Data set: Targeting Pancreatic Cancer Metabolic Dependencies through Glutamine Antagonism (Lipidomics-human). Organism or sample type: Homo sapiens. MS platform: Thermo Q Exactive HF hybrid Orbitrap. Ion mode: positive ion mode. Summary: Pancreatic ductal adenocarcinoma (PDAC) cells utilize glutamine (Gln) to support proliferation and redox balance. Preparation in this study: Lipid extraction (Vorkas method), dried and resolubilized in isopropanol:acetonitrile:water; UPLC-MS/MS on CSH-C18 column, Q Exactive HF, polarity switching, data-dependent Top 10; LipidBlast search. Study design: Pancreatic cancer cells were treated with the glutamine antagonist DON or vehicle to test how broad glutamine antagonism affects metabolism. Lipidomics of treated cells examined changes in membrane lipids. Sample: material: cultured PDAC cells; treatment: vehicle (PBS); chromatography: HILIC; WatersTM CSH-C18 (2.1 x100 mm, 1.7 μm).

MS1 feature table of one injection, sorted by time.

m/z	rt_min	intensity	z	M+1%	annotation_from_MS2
139.0553	11.91	7.4e5	-	-
95.0610	11.96	2.3e5	-	-
76.0400	11.98	7.6e5	1	1
156.1117	11.98	2.1e5	-	-
79.0438	11.98	2.0e5	-	-
110.0717	12.00	5.9e6	1	5
118.0794	12.00	3.8e6	-	-
216.0631	12.00	9.4e5	1	3
164.0848	12.00	5.8e5	-	-
156.0768	12.02	1.9e7	1	7
165.0880	12.02	1.5e7	-	-
164.0911	12.06	2.0e5	-	-
123.0406	12.11	2.5e6	-	-
110.0575	12.11	9.7e5	-	-
106.0503	12.11	3.7e5	-	-
83.0611	12.11	2.6e5	1	4
93.0453	12.11	1.9e5	1	6
138.0550	12.13	4.9e5	1	4
245.1131	12.13	3.5e5	1	8
339.0693	12.13	2.0e5	1	10
204.0866	12.15	6.1e5	1	6
608.0877	12.17	4.3e5	-	-
186.0761	12.17	2.9e5	1	6
212.0432	12.19	1.5e6	1	2
159.0765	12.22	1.9e5	-	-
112.0509	12.28	1.9e5	-	-
121.9582	12.33	3.9e5	-	-
399.1438	12.33	3.3e5	-	-
166.9802	12.39	2.7e5	-	-
124.0414	12.44	3.1e5	-	-
162.9845	12.50	7.9e5	-	-
125.0381	12.53	3.6e5	-	-
164.9814	12.55	4.2e5	-	-
106.0867	12.76	2.9e5	-	-
171.9595	12.78	2.4e5	-	-
164.0669	12.81	8.9e5	-	-
335.0734	12.95	4.4e5	1	6
223.0747	13.34	7.3e5	1	5
405.0088	13.36	3.2e5	1	9
244.0666	13.38	3.0e5	-	-
203.0527	13.40	3.2e6	1	5
234.0770	13.40	8.9e5	1	4
260.0441	13.40	5.9e5	1	5
204.2264	13.40	3.9e5	1	3
146.1653	13.40	2.6e5	-	-
215.2230	13.40	2.3e5	-	-
244.0790	13.40	2.0e5	-	-
301.0703	13.40	1.9e5	1	7
129.1388	13.43	5.9e5	-	-
112.1125	13.43	3.2e5	1	4
375.1143	13.84	5.5e5	1	10
305.0977	13.86	4.6e5	1	8
148.0605	13.86	2.9e5	1	3
197.0598	14.00	2.9e5	-	-
139.0180	14.02	3.0e6	-	-
197.0085	14.14	2.2e5	-	-
171.9595	14.18	3.3e5	-	-
130.9330	14.18	2.2e5	-	-
155.9820	14.18	2.0e5	1	7
242.6419	14.37	9.5e5	2	18
307.0830	14.42	1.2e6	-	-
307.5845	14.42	2.2e5	-	-
613.1585	14.44	3.2e5	1	21
74.0972	14.60	6.7e6	1	0
75.1005	14.60	3.3e5	-	-
308.0907	14.81	9.5e5	-	-
104.1075	14.83	3.5e6	1	5
218.9746	14.83	5.9e5	1	2
260.0010	14.83	2.9e5	1	5
265.1116	15.38	2.6e5	1	11
155.9819	16.05	2.3e5	-	-
97.9919	16.08	2.4e6	-	-
141.0509	16.08	3.8e5	-	-
203.1504	16.35	5.0e5	1	6
197.0085	16.40	2.5e5	-	-
171.9594	16.93	4.0e5	-	-
189.1598	17.11	2.4e5	1	6
322.0766	17.14	7.7e5	1	7
100.1126	17.83	1.3e6	1	5
246.1811	18.46	1.1e6	1	9	C11H24N3O3+
137.0710	18.62	2.8e5	1	6
147.1128	19.38	8.6e5	1	4
130.0864	19.38	5.9e5	1	3
84.0815	19.38	3.4e5	1	4
155.1270	19.40	7.2e5	-	-
137.1035	19.47	4.3e5	-	-
90.0952	19.47	2.8e5	-	-
175.1190	20.42	1.2e6	1	4
185.1272	20.44	7.3e6	1	0
184.1241	20.46	2.8e5	-	-
188.1758	21.27	2.6e5	-	-
130.9330	21.92	3.2e5	-	-
116.0022	22.45	2.0e5	-	-
157.1700	22.59	3.2e5	-	-
123.9550	23.23	1.9e5	-	-
143.0397	23.51	3.7e5	-	-
112.1124	24.48	2.0e5	-	-
204.2264	24.60	2.1e5	1	4
137.9838	24.63	3.2e5	-	-
96.9578	24.66	5.1e5	-	-
128.9273	24.70	7.3e5	-	-
212.0326	24.77	5.4e5	-	-
202.9213	24.79	1.6e6	-	-
242.9138	24.79	2.4e5	-	-
292.9076	24.81	2.1e5	1	15
128.9798	24.84	1.2e6	-	-
128.9264	24.84	8.9e5	-	-
402.8814	24.84	8.3e5	1	5
268.8929	24.84	8.3e5	1	2
296.9176	24.84	6.3e5	1	4
424.8631	24.84	6.3e5	-	-
252.9279	24.84	3.9e5	-	-
486.8632	24.84	3.0e5	1	9
464.8816	24.84	2.6e5	-	-
226.9362	24.84	2.0e5	-	-
234.9175	24.86	1.6e7	1	2
274.9098	24.86	1.3e7	1	2
168.9458	24.86	7.6e6	-	-
340.8815	24.86	5.5e6	1	2
380.8738	24.86	2.8e6	1	3
318.8995	24.86	1.3e6	-	-
446.8452	24.86	1.2e6	1	4
314.9020	24.86	1.0e6	-	-
486.8376	24.86	6.5e5	-	-
552.8089	24.86	3.8e5	1	7
374.8567	24.86	3.6e5	-	-
420.8658	24.86	3.1e5	-	-
128.9535	24.89	1.0e8	1	1
208.9383	24.89	2.2e6	1	1
308.8852	24.89	4.9e5	-	-
354.8944	24.89	3.1e5	-	-
508.8454	24.89	2.2e5	-	-
186.9439	24.91	4.7e5	1	12
128.9276	24.99	8.6e5	-	-
203.2230	25.05	2.7e6	-	-	Spermine, C10H26N4 [M+H]+
234.0769	25.05	7.3e5	-	-
128.9803	25.05	5.9e5	-	-
162.9289	25.07	9.3e5	-	-
136.9498	25.07	5.3e5	-	-
166.9749	25.09	2.2e5	-	-
144.9275	25.52	7.7e5	-	-
129.1388	25.74	3.4e5	-	-
78.9564	25.74	2.6e5	-	-
160.9014	25.81	1.8e6	1	1
176.8753	25.88	4.7e6	1	1
94.9302	25.88	3.1e6	-	-
250.0509	25.88	1.1e6	-	-
194.8769	25.88	5.1e5	-	-
96.9283	25.88	5.0e5	-	-
243.9806	25.90	3.3e5	1	4
112.9316	25.92	2.6e5	-	-
250.8432	25.95	2.4e5	-	-
